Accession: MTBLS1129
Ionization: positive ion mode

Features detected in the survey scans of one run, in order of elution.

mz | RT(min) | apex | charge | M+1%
173.011 | 0.55 | 8.5e3 | - | -
316.986 | 0.55 | 6.6e3 | - | -
260.043 | 0.55 | 6.2e3 | - | -
146.997 | 0.55 | 5.1e3 | - | -
459.012 | 0.55 | 5.0e3 | - | -
267.979 | 0.55 | 4.4e3 | - | -
185.028 | 0.55 | 4.2e3 | - | -
315.022 | 0.55 | 4.1e3 | - | -
171.538 | 0.55 | 3.1e3 | - | -
85.509 | 0.55 | 3.0e3 | - | -
216.553 | 0.55 | 2.9e3 | - | -
101.006 | 0.55 | 2.7e3 | - | -
136.023 | 0.56 | 2.0e4 | - | -
154.035 | 0.56 | 8.3e3 | - | -
252.988 | 0.56 | 5.6e3 | - | -
244.968 | 0.56 | 4.6e3 | - | -
180.544 | 0.56 | 4.4e3 | - | -
211.035 | 0.56 | 3.9e3 | - | -
408.974 | 0.56 | 3.5e3 | - | -
424.998 | 0.56 | 3.4e3 | - | -
393.001 | 0.56 | 8.1e3 | - | -
145.050 | 0.56 | 8.0e3 | - | -
206.033 | 0.56 | 6.2e3 | - | -
154.990 | 0.56 | 6.1e3 | - | -
191.982 | 0.56 | 6.0e3 | - | -
365.007 | 0.56 | 5.3e3 | - | -
174.003 | 0.56 | 5.1e3 | - | -
377.024 | 0.56 | 5.1e3 | - | -
204.381 | 0.56 | 4.8e3 | - | -
354.941 | 0.56 | 3.5e3 | - | -
178.985 | 0.56 | 2.9e3 | - | -
395.031 | 0.56 | 2.6e3 | - | -
302.969 | 0.57 | 9.2e3 | - | -
158.504 | 0.57 | 7.0e3 | - | -
167.510 | 0.57 | 5.5e3 | - | -
149.499 | 0.57 | 2.7e3 | - | -
285.981 | 0.57 | 4.2e3 | - | -
286.151 | 0.57 | 3.3e3 | - | -
320.980 | 0.57 | 3.0e3 | - | -
265.023 | 0.58 | 2.1e4 | - | -
135.028 | 0.58 | 5.3e3 | - | -
87.026 | 0.58 | 3.4e3 | - | -
193.003 | 0.59 | 1.9e4 | - | -
272.967 | 0.59 | 1.2e4 | - | -
160.030 | 0.59 | 1.1e4 | - | -
324.047 | 0.59 | 8.7e3 | - | -
208.973 | 0.59 | 2.7e3 | - | -
439.011 | 0.59 | 2.6e3 | - | -
237.989 | 0.60 | 1.8e4 | - | -
205.021 | 0.60 | 1.5e4 | - | -
295.065 | 0.60 | 1.1e4 | - | -
374.027 | 0.60 | 9.0e3 | - | -
357.036 | 0.60 | 8.9e3 | - | -
409.001 | 0.60 | 6.9e3 | - | -
258.943 | 0.60 | 6.6e3 | - | -
311.031 | 0.60 | 5.4e3 | 1 | 22
94.040 | 0.60 | 3.1e3 | - | -
288.028 | 0.60 | 2.8e3 | - | -
394.982 | 0.60 | 2.7e3 | - | -
117.518 | 0.60 | 8.5e3 | - | -
108.514 | 0.60 | 5.3e3 | - | -
206.026 | 0.60 | 4.9e3 | - | -
120.018 | 0.60 | 4.7e3 | - | -
239.006 | 0.60 | 4.2e3 | - | -
87.999 | 0.60 | 3.2e3 | - | -
255.997 | 0.60 | 3.0e3 | - | -
139.986 | 0.61 | 4.2e3 | - | -
126.524 | 0.61 | 2.8e3 | - | -
279.096 | 0.62 | 6.0e3 | - | -
404.014 | 0.63 | 4.4e3 | - | -
347.023 | 0.63 | 3.9e3 | - | -
213.018 | 0.63 | 2.6e3 | - | -
258.946 | 0.63 | 7.5e3 | - | -
128.951 | 0.64 | 1.9e4 | - | -
298.040 | 0.64 | 6.8e3 | - | -
232.927 | 0.64 | 3.2e3 | - | -
208.943 | 0.64 | 2.9e3 | - | -
182.986 | 0.65 | 3.6e3 | - | -
112.978 | 0.65 | 5.0e3 | - | -
282.119 | 0.66 | 1.1e4 | - | -
216.086 | 0.66 | 2.8e3 | - | -
405.206 | 0.66 | 2.6e3 | - | -
150.077 | 0.66 | 4.1e3 | - | -
255.006 | 0.68 | 7.0e3 | - | -
250.025 | 0.68 | 5.8e3 | - | -
125.516 | 0.68 | 4.4e3 | - | -
288.958 | 0.68 | 4.0e3 | - | -
227.032 | 0.68 | 3.9e3 | - | -
167.996 | 0.68 | 3.8e3 | - | -
296.032 | 0.68 | 3.4e3 | - | -
172.015 | 0.68 | 3.0e3 | - | -
343.019 | 0.68 | 3.0e3 | - | -
116.510 | 0.68 | 2.9e3 | - | -
232.013 | 0.68 | 7.9e3 | - | -
273.041 | 0.68 | 6.5e3 | - | -
158.153 | 0.68 | 6.3e3 | - | -
278.020 | 0.68 | 5.2e3 | - | -
320.944 | 0.68 | 3.7e3 | - | -
320.031 | 0.68 | 3.2e3 | - | -
237.995 | 0.68 | 3.0e3 | - | -
130.050 | 0.69 | 1.9e4 | - | -
241.156 | 0.69 | 5.7e3 | - | -
273.038 | 0.69 | 5.4e3 | - | -
257.063 | 0.69 | 3.0e3 | - | -
198.025 | 0.69 | 2.8e3 | - | -
241.153 | 0.70 | 6.3e3 | - | -
84.044 | 0.70 | 3.5e3 | - | -
202.517 | 0.70 | 3.4e3 | - | -
156.044 | 0.71 | 6.3e3 | - | -
241.979 | 0.72 | 3.1e3 | - | -
185.115 | 0.73 | 3.8e3 | - | -
216.089 | 0.73 | 2.8e3 | - | -
281.086 | 0.73 | 9.6e3 | - | -
257.979 | 0.73 | 4.2e3 | - | -
145.003 | 0.74 | 3.0e3 | - | -
165.047 | 0.74 | 6.2e3 | 2 | 16
139.987 | 0.74 | 4.6e3 | - | -
184.002 | 0.74 | 4.0e3 | - | -
220.026 | 0.74 | 3.9e3 | - | -
258.943 | 0.75 | 3.1e3 | - | -
272.933 | 0.75 | 3.6e3 | - | -
167.549 | 0.75 | 2.8e3 | - | -
255.945 | 0.76 | 5.6e3 | 1 | 24
130.016 | 0.76 | 3.2e3 | - | -
236.070 | 0.76 | 2.1e4 | - | -
218.977 | 0.77 | 4.5e3 | - | -
290.945 | 0.77 | 5.3e3 | - | -
206.047 | 0.78 | 4.1e3 | - | -
145.004 | 0.78 | 2.9e3 | - | -
236.073 | 0.79 | 2.1e4 | - | -
118.122 | 0.79 | 6.1e3 | - | -
257.975 | 0.79 | 4.5e3 | - | -
357.080 | 0.81 | 2.7e3 | - | -
380.992 | 0.81 | 3.6e3 | - | -
261.898 | 0.81 | 2.8e3 | - | -
113.034 | 0.82 | 1.4e4 | - | -
171.534 | 0.82 | 1.2e4 | - | -
313.050 | 0.82 | 7.3e3 | 1 | 22
181.025 | 0.82 | 4.0e3 | - | -
412.981 | 0.82 | 3.3e3 | - | -
192.007 | 0.83 | 4.6e3 | - | -
347.039 | 0.83 | 4.2e3 | - | -
291.987 | 0.83 | 2.8e3 | - | -
162.529 | 0.83 | 8.3e3 | 2 | 14
203.007 | 0.83 | 8.1e3 | - | -
364.062 | 0.83 | 5.8e3 | - | -
210.019 | 0.83 | 4.3e3 | - | -
380.998 | 0.83 | 3.9e3 | - | -
196.986 | 0.83 | 3.7e3 | - | -
261.057 | 0.84 | 1.1e4 | 1 | 13
346.019 | 0.84 | 5.5e3 | - | -
180.540 | 0.84 | 2.6e3 | - | -
301.075 | 0.84 | 4.1e3 | 1 | 23
213.123 | 0.84 | 3.4e3 | - | -
264.051 | 0.84 | 2.8e3 | - | -
241.976 | 0.84 | 2.7e3 | - | -
464.098 | 0.85 | 5.3e3 | 1 | 23
118.065 | 0.85 | 8.2e3 | - | -
317.996 | 0.86 | 8.0e3 | 1 | 15
109.065 | 0.86 | 2.6e3 | - | -
204.062 | 0.86 | 9.6e3 | - | -
283.024 | 0.86 | 9.6e3 | - | -
121.064 | 0.86 | 7.1e3 | - | -
401.101 | 0.86 | 6.3e3 | - | -
255.945 | 0.86 | 4.7e3 | - | -
250.057 | 0.86 | 3.8e3 | - | -
103.054 | 0.86 | 2.8e3 | - | -
220.026 | 0.87 | 6.5e3 | - | -
349.986 | 0.87 | 5.0e3 | - | -
250.054 | 0.87 | 3.8e3 | - | -
615.211 | 0.87 | 3.5e3 | 1 | 26
327.031 | 0.87 | 5.1e3 | - | -
230.184 | 0.88 | 7.5e3 | 1 | 14
230.187 | 0.89 | 8.2e3 | 1 | 13
137.046 | 0.89 | 1.0e4 | - | -
344.057 | 0.90 | 3.2e3 | - | -
173.029 | 0.91 | 7.9e3 | - | -
272.956 | 0.91 | 7.4e3 | - | -
279.092 | 0.91 | 7.2e3 | 1 | 25
247.051 | 0.91 | 4.7e3 | - | -
202.038 | 0.91 | 4.7e3 | - | -
360.028 | 0.91 | 2.9e3 | - | -
180.515 | 0.91 | 2.7e3 | - | -
272.960 | 0.92 | 7.2e3 | - | -
205.996 | 0.92 | 4.2e3 | - | -
331.000 | 0.92 | 3.3e3 | - | -
322.076 | 0.92 | 3.0e3 | - | -
204.981 | 0.92 | 2.7e3 | - | -
86.096 | 0.92 | 2.0e4 | 1 | 6
216.053 | 0.92 | 1.7e4 | - | -
236.999 | 0.95 | 3.9e3 | - | -
218.974 | 0.95 | 3.4e3 | - | -
255.010 | 0.95 | 3.2e3 | - | -
215.093 | 0.96 | 7.7e3 | - | -
130.016 | 0.96 | 3.3e3 | - | -
241.153 | 0.96 | 2.9e3 | - | -
233.112 | 0.96 | 1.6e4 | - | -
118.122 | 0.96 | 5.4e3 | - | -
220.023 | 0.96 | 4.7e3 | - | -
218.977 | 0.96 | 4.1e3 | - | -
272.936 | 0.96 | 3.8e3 | - | -
257.979 | 0.97 | 5.2e3 | - | -
279.910 | 0.97 | 3.0e3 | - | -
357.083 | 0.97 | 2.8e3 | - | -
255.942 | 0.97 | 6.0e3 | - | -
176.039 | 0.97 | 3.2e3 | - | -
239.969 | 0.97 | 2.8e3 | - | -
174.149 | 0.98 | 3.1e3 | - | -
255.010 | 0.98 | 2.7e3 | - | -
275.090 | 1.00 | 6.0e3 | - | -
360.180 | 1.00 | 3.9e3 | 1 | 20
318.014 | 1.00 | 3.9e3 | - | -
385.097 | 1.00 | 3.8e3 | - | -
327.053 | 1.00 | 3.3e3 | - | -
301.144 | 1.00 | 1.3e4 | - | -
347.150 | 1.00 | 1.2e4 | 1 | 21
319.152 | 1.00 | 1.1e4 | 1 | 11
432.239 | 1.00 | 1.0e4 | - | -
470.183 | 1.00 | 7.4e3 | 1 | 20
399.111 | 1.00 | 6.9e3 | 1 | 13
200.076 | 1.00 | 6.5e3 | - | -
364.140 | 1.00 | 5.3e3 | - | -
268.020 | 1.00 | 5.0e3 | - | -
292.080 | 1.00 | 3.8e3 | - | -
232.026 | 1.00 | 3.8e3 | - | -
238.036 | 1.00 | 3.2e3 | - | -
234.065 | 1.01 | 8.2e3 | - | -
300.007 | 1.01 | 7.5e3 | - | -
229.087 | 1.01 | 3.5e3 | - | -
454.218 | 1.01 | 3.3e3 | - | -
403.103 | 1.01 | 2.9e3 | - | -
359.041 | 1.01 | 3.3e3 | - | -
198.940 | 1.02 | 1.7e4 | 1 | 13
77.038 | 1.02 | 1.6e4 | - | -
88.021 | 1.02 | 1.2e4 | - | -
318.879 | 1.02 | 1.1e4 | - | -
91.053 | 1.02 | 9.9e3 | - | -
231.908 | 1.02 | 9.2e3 | - | -
220.875 | 1.02 | 8.5e3 | - | -
368.847 | 1.02 | 6.8e3 | - | -
133.104 | 1.02 | 6.2e3 | - | -
101.950 | 1.02 | 4.7e3 | - | -
165.980 | 1.02 | 3.5e3 | - | -
132.902 | 1.02 | 3.3e3 | - | -
272.933 | 1.04 | 3.8e3 | - | -
236.999 | 1.06 | 4.7e3 | - | -
241.156 | 1.06 | 2.6e3 | - | -
307.905 | 1.06 | 3.0e3 | - | -
279.910 | 1.07 | 3.1e3 | - | -
158.961 | 1.07 | 7.2e3 | - | -
111.010 | 1.07 | 4.4e3 | - | -
261.898 | 1.08 | 3.3e3 | - | -
357.083 | 1.08 | 3.0e3 | 1 | 29
218.977 | 1.09 | 4.5e3 | - | -
189.007 | 1.10 | 4.2e3 | - | -
130.016 | 1.11 | 3.7e3 | - | -
218.974 | 1.12 | 4.3e3 | - | -
257.979 | 1.13 | 5.9e3 | - | -
220.023 | 1.13 | 5.8e3 | - | -
279.907 | 1.13 | 3.1e3 | - | -
230.889 | 1.13 | 2.6e3 | - | -
272.933 | 1.14 | 4.7e3 | - | -
239.969 | 1.14 | 3.2e3 | - | -
159.969 | 1.15 | 1.0e4 | - | -
274.965 | 1.15 | 3.2e3 | - | -
265.086 | 1.15 | 2.6e3 | - | -
130.967 | 1.16 | 1.5e4 | - | -
195.963 | 1.16 | 5.2e3 | - | -
137.970 | 1.16 | 3.5e3 | - | -
218.977 | 1.16 | 4.7e3 | - | -
311.124 | 1.16 | 3.3e3 | 1 | 19
239.966 | 1.17 | 3.7e3 | - | -
279.910 | 1.18 | 3.0e3 | - | -
145.003 | 1.19 | 3.9e3 | - | -
185.563 | 1.19 | 2.9e3 | - | -
257.975 | 1.19 | 6.2e3 | - | -
126.991 | 1.19 | 3.9e3 | - | -
216.086 | 1.19 | 3.2e3 | - | -
146.976 | 1.19 | 3.2e3 | - | -
325.913 | 1.19 | 2.9e3 | - | -
236.999 | 1.20 | 4.1e3 | - | -
231.910 | 1.21 | 5.0e3 | - | -
139.987 | 1.22 | 5.1e3 | - | -
255.010 | 1.22 | 3.9e3 | - | -
272.933 | 1.22 | 4.6e3 | - | -
218.974 | 1.23 | 4.8e3 | - | -
255.945 | 1.24 | 8.1e3 | - | -
272.936 | 1.24 | 5.1e3 | - | -
220.166 | 1.24 | 3.3e3 | - | -
176.555 | 1.25 | 4.2e3 | - | -
129.979 | 1.25 | 3.7e3 | - | -
257.975 | 1.26 | 6.2e3 | - | -
185.115 | 1.26 | 5.8e3 | - | -
268.103 | 1.26 | 5.3e3 | - | -
218.151 | 1.27 | 1.4e4 | - | -
232.927 | 1.27 | 6.2e3 | - | -
136.062 | 1.27 | 4.7e3 | - | -
236.999 | 1.27 | 4.5e3 | - | -
220.169 | 1.27 | 3.5e3 | - | -
273.955 | 1.27 | 1.2e4 | - | -
271.916 | 1.27 | 2.8e3 | - | -
348.069 | 1.28 | 9.0e3 | - | -
151.033 | 1.29 | 4.5e3 | - | -
357.078 | 1.29 | 3.2e3 | - | -
279.910 | 1.30 | 3.6e3 | - | -
218.148 | 1.31 | 1.4e4 | 1 | 14
241.979 | 1.31 | 3.1e3 | - | -
239.966 | 1.31 | 3.7e3 | - | -
216.089 | 1.32 | 2.9e3 | - | -
129.980 | 1.33 | 3.5e3 | - | -
357.076 | 1.34 | 3.3e3 | - | -
130.016 | 1.34 | 3.5e3 | - | -
182.985 | 1.35 | 3.9e3 | - | -
220.166 | 1.35 | 3.5e3 | - | -
241.976 | 1.35 | 3.0e3 | - | -
185.560 | 1.36 | 3.9e3 | - | -
255.010 | 1.36 | 3.6e3 | - | -
257.975 | 1.36 | 6.2e3 | - | -
289.927 | 1.36 | 3.7e3 | - | -
218.977 | 1.37 | 4.6e3 | - | -
216.086 | 1.37 | 2.9e3 | - | -
220.169 | 1.38 | 3.4e3 | - | -
145.001 | 1.39 | 3.8e3 | - | -
257.979 | 1.41 | 6.8e3 | - | -
236.999 | 1.41 | 4.1e3 | - | -
185.563 | 1.41 | 3.3e3 | - | -
255.010 | 1.43 | 3.4e3 | - | -
230.893 | 1.44 | 2.6e3 | - | -
272.936 | 1.45 | 5.1e3 | - | -
309.042 | 1.45 | 4.1e3 | - | -
126.994 | 1.45 | 3.9e3 | - | -
220.999 | 1.46 | 5.4e3 | - | -
322.055 | 1.46 | 4.0e3 | - | -
306.081 | 1.47 | 9.5e3 | - | -
236.999 | 1.47 | 4.0e3 | - | -
559.149 | 1.47 | 4.9e3 | 1 | 26
159.027 | 1.48 | 9.2e3 | - | -
353.040 | 1.48 | 7.6e3 | - | -
284.099 | 1.48 | 4.0e3 | - | -
371.050 | 1.48 | 2.9e3 | - | -
239.966 | 1.48 | 3.5e3 | - | -
145.000 | 1.51 | 3.6e3 | - | -
316.052 | 1.51 | 6.8e3 | - | -
257.975 | 1.51 | 6.2e3 | - | -
112.006 | 1.51 | 4.9e3 | - | -
198.940 | 1.52 | 1.6e4 | - | -
88.022 | 1.52 | 1.2e4 | - | -
448.839 | 1.52 | 1.2e4 | - | -
188.919 | 1.52 | 1.1e4 | - | -
318.880 | 1.52 | 1.1e4 | - | -
231.910 | 1.52 | 8.9e3 | - | -
350.836 | 1.52 | 8.1e3 | - | -
302.079 | 1.52 | 3.8e3 | - | -
165.981 | 1.52 | 2.8e3 | - | -
272.933 | 1.53 | 5.4e3 | - | -
182.985 | 1.53 | 4.3e3 | - | -
129.978 | 1.53 | 3.8e3 | - | -
241.979 | 1.53 | 3.7e3 | - | -
307.908 | 1.53 | 3.4e3 | - | -
279.910 | 1.53 | 3.3e3 | - | -
173.929 | 1.53 | 2.8e3 | - | -
266.878 | 1.53 | 2.7e3 | - | -
236.999 | 1.54 | 4.3e3 | - | -
257.979 | 1.55 | 6.1e3 | - | -
255.010 | 1.55 | 3.8e3 | - | -
220.166 | 1.56 | 3.5e3 | - | -
145.003 | 1.56 | 3.7e3 | - | -
239.966 | 1.56 | 3.5e3 | - | -
274.965 | 1.57 | 3.4e3 | - | -
130.016 | 1.58 | 3.8e3 | - | -
216.086 | 1.58 | 3.2e3 | - | -
272.936 | 1.59 | 5.2e3 | - | -
218.974 | 1.59 | 4.5e3 | - | -
137.971 | 1.60 | 3.5e3 | - | -
272.933 | 1.60 | 4.9e3 | - | -
129.981 | 1.61 | 3.5e3 | - | -
139.990 | 1.63 | 4.1e3 | - | -
279.092 | 1.63 | 6.0e3 | 1 | 23
216.089 | 1.63 | 3.1e3 | - | -
236.999 | 1.64 | 4.1e3 | - | -
195.961 | 1.65 | 4.7e3 | - | -
272.936 | 1.66 | 4.6e3 | - | -
146.976 | 1.66 | 3.2e3 | - | -
231.907 | 1.66 | 5.2e3 | - | -
173.078 | 1.67 | 1.1e4 | - | -
220.026 | 1.67 | 6.2e3 | - | -
325.913 | 1.68 | 2.9e3 | - | -
272.933 | 1.68 | 4.7e3 | - | -
145.003 | 1.70 | 4.1e3 | - | -
220.023 | 1.71 | 7.7e3 | - | -
279.096 | 1.71 | 5.9e3 | - | -
239.969 | 1.71 | 3.2e3 | - | -
357.078 | 1.72 | 3.4e3 | - | -
325.919 | 1.72 | 3.3e3 | - | -
273.955 | 1.72 | 1.4e4 | - | -
257.975 | 1.72 | 7.4e3 | - | -
289.927 | 1.72 | 4.0e3 | - | -
79.018 | 1.73 | 8.0e3 | - | -
185.559 | 1.73 | 3.8e3 | - | -
147.990 | 1.73 | 2.6e3 | - | -
